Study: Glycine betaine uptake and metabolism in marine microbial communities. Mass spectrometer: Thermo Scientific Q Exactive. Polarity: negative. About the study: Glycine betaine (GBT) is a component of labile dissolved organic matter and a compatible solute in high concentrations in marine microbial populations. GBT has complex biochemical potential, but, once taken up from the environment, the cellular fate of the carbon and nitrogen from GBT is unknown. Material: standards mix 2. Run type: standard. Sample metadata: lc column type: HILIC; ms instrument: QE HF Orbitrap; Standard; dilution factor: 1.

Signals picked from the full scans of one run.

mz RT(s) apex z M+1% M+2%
93.033 385 2.1e6 - - -
137.023 389 6.9e6 1 8 -
78.918 389 3.9e6 - - -
80.916 390 4.8e6 - - -
93.033 391 2.3e6 1 9 -
135.030 393 4.6e6 1 7 -
61.000 393 1.3e6 - - -
60.996 396 6.3e6 - - -
60.988 396 5.8e6 - - -
61.002 398 8.8e5 - - -
60.983 400 1.3e6 - - -
92.024 401 1.0e6 - - -
329.050 402 9.6e5 1 23 -
106.040 404 1.1e7 1 5 -
83.024 404 2.9e6 - - -
107.035 404 1.9e6 - - -
109.040 404 1.6e6 - - -
91.029 404 1.2e6 - - -
145.051 404 1.1e6 - - -
132.056 404 1.1e6 - - -
82.040 404 1.1e6 - - -
85.028 405 4.3e6 - - -
103.039 406 1.0e8 1 5 -
328.045 406 9.6e6 - - -
60.988 407 5.4e6 - - -
60.967 412 1.4e6 - - -
61.017 413 1.4e6 - - -
106.040 415 6.0e6 - - -
107.035 415 1.3e6 - - -
132.056 415 8.8e5 - - -
60.983 421 1.4e6 - - -
60.967 422 1.4e6 - - -
60.988 424 6.1e6 - - -
61.017 424 1.1e6 - - -
60.967 425 1.1e6 - - -
61.001 426 1.2e6 - - -
60.996 428 6.1e6 - - -
61.000 431 1.3e6 - - -
60.983 435 1.4e6 - - -
60.988 438 5.7e6 - - -
292.104 438 4.6e6 1 15 -
89.023 440 2.3e6 1 5 -
61.001 442 1.4e6 - - -
106.040 448 3.2e6 1 7 -
107.035 448 8.9e5 - - -
94.979 451 3.9e6 - - -
60.996 452 6.1e6 - - -
155.001 453 2.5e7 - - -
61.987 453 2.3e6 - - -
60.967 453 1.5e6 - - -
156.997 454 1.0e6 - - -
61.016 454 1.0e6 - - -
60.983 460 1.3e6 - - -
60.983 461 1.1e6 - - -
106.040 465 3.9e6 1 7 -
61.001 465 1.2e6 - - -
137.035 467 8.4e6 1 8 -
93.045 467 5.5e6 1 7 -
107.035 469 1.1e6 - - -
61.016 471 1.1e6 - - -
135.030 471 9.6e5 - - -
267.074 473 8.8e6 1 11 1
138.022 477 1.5e7 1 3 4
60.983 477 1.3e6 - - -
83.024 480 1.3e6 - - -
61.000 484 1.4e6 - - -
60.967 487 2.1e6 - - -
60.983 489 1.3e6 - - -
61.001 493 1.1e6 - - -
61.017 494 1.6e6 - - -
60.983 496 1.3e6 - - -
60.988 499 6.2e6 - - -
61.987 499 2.3e6 - - -
60.008 500 2.5e6 - - -
60.983 503 1.3e6 - - -
61.017 506 1.2e6 - - -
60.996 507 5.9e6 - - -
60.983 511 1.2e6 - - -
242.078 514 6.7e6 1 10 -
283.078 514 1.2e6 - - -
60.967 516 1.0e6 - - -
61.001 516 1.3e6 - - -
106.040 519 4.3e6 1 6 -
60.967 519 1.3e6 - - -
107.035 519 1.2e6 - - -
109.040 519 1.2e6 - - -
146.081 520 1.8e6 1 9 -
150.041 523 2.6e6 1 7 -
60.988 534 6.1e6 - - -
106.040 537 3.9e6 - - -
107.035 537 1.2e6 - - -
60.983 540 1.3e6 - - -
71.013 545 1.2e6 - - -
60.967 551 2.2e6 - - -
61.017 551 1.1e6 - - -
60.988 553 6.0e6 - - -
61.016 553 1.5e6 - - -
60.983 554 1.4e6 - - -
60.996 555 5.8e6 - - -
219.087 558 1.7e6 1 13 -
282.085 564 6.7e6 1 11 -
106.040 565 3.5e6 - - -
107.035 565 1.2e6 - - -
61.016 567 9.3e5 - - -
60.967 568 1.5e6 - - -
60.008 569 2.3e6 - - -
61.002 574 9.0e5 - - -
60.996 576 6.0e6 - - -
391.572 578 1.8e6 2 36 -
784.150 579 2.1e6 1 33 12
103.039 580 2.4e7 1 4 -
117.018 580 7.5e6 1 5 -
203.056 580 4.6e6 1 11 -
85.028 580 2.1e6 - - -
60.983 580 1.3e6 - - -
73.028 581 1.2e6 - - -
61.000 582 1.5e6 - - -
124.006 584 1.1e7 1 2 -
345.097 584 1.2e6 1 11 -
60.967 585 1.4e6 - - -
60.983 585 1.3e6 - - -
61.016 585 1.0e6 - - -
455.098 586 1.7e6 - - -
344.040 590 8.1e6 1 10 -
61.016 591 9.8e5 - - -
60.967 592 1.7e6 - - -
60.983 593 1.3e6 - - -
61.017 593 1.1e6 - - -
83.024 596 1.8e6 - - -
107.035 596 1.4e6 - - -
65.013 596 9.2e5 - - -
132.056 596 8.7e5 - - -
174.059 597 1.1e6 - - -
60.996 599 6.2e6 - - -
61.000 599 1.3e6 - - -
218.049 599 1.1e6 1 10 -
141.066 602 1.7e7 1 7 1
60.967 604 1.3e6 - - -
60.983 604 1.3e6 - - -
61.000 606 1.4e6 - - -
61.017 606 1.2e6 - - -
395.167 607 1.7e6 1 17 -
106.040 607 5.2e6 - - -
107.035 607 1.8e6 - - -
109.040 607 1.5e6 - - -
132.056 607 9.5e5 - - -
253.093 613 8.1e6 1 11 2
60.983 615 1.3e6 - - -
60.967 615 1.0e6 - - -
262.093 616 1.7e6 - - -
165.019 620 1.4e6 - - -
61.017 621 1.1e6 - - -
195.050 625 8.1e6 - - -
187.061 626 3.4e6 - - -
61.001 627 1.2e6 - - -
248.973 630 7.7e7 - - -
560.876 630 1.4e6 - - -
60.988 631 6.1e6 - - -
60.967 631 1.8e6 - - -
61.001 631 1.3e6 - - -
106.040 633 5.6e6 1 6 -
107.035 633 2.0e6 - - -
109.040 633 1.4e6 - - -
145.051 633 1.1e6 - - -
239.115 636 3.7e6 - - -
60.983 638 1.5e6 - - -
61.001 640 1.2e6 - - -
61.017 643 1.2e6 - - -
83.024 650 1.2e6 - - -
60.996 651 6.6e6 - - -
106.040 651 3.6e6 1 7 -
107.035 651 1.4e6 - - -
61.987 655 2.1e6 - - -
106.040 660 4.7e6 - - -
132.056 660 1.3e6 - - -
61.987 663 2.3e6 - - -
61.000 663 1.4e6 - - -
60.983 669 1.3e6 - - -
60.983 670 1.2e6 - - -
61.987 671 2.1e6 - - -
146.045 676 1.5e6 - - -
60.967 676 1.5e6 - - -
61.000 677 1.3e6 - - -
106.040 679 4.1e6 - - -
107.035 679 1.8e6 - - -
60.983 679 1.3e6 - - -
61.000 684 1.4e6 - - -
152.001 684 1.1e6 - - -
61.017 684 9.2e5 - - -
60.983 685 9.6e5 - - -
60.988 687 6.2e6 - - -
346.056 692 1.5e6 - - -
106.040 693 3.5e6 1 6 -
107.035 693 1.3e6 - - -
132.056 693 8.8e5 - - -
60.996 694 6.1e6 - - -
61.000 699 1.4e6 - - -
138.022 700 4.9e6 - - -
61.017 705 8.8e5 - - -
662.102 706 1.4e6 1 26 8
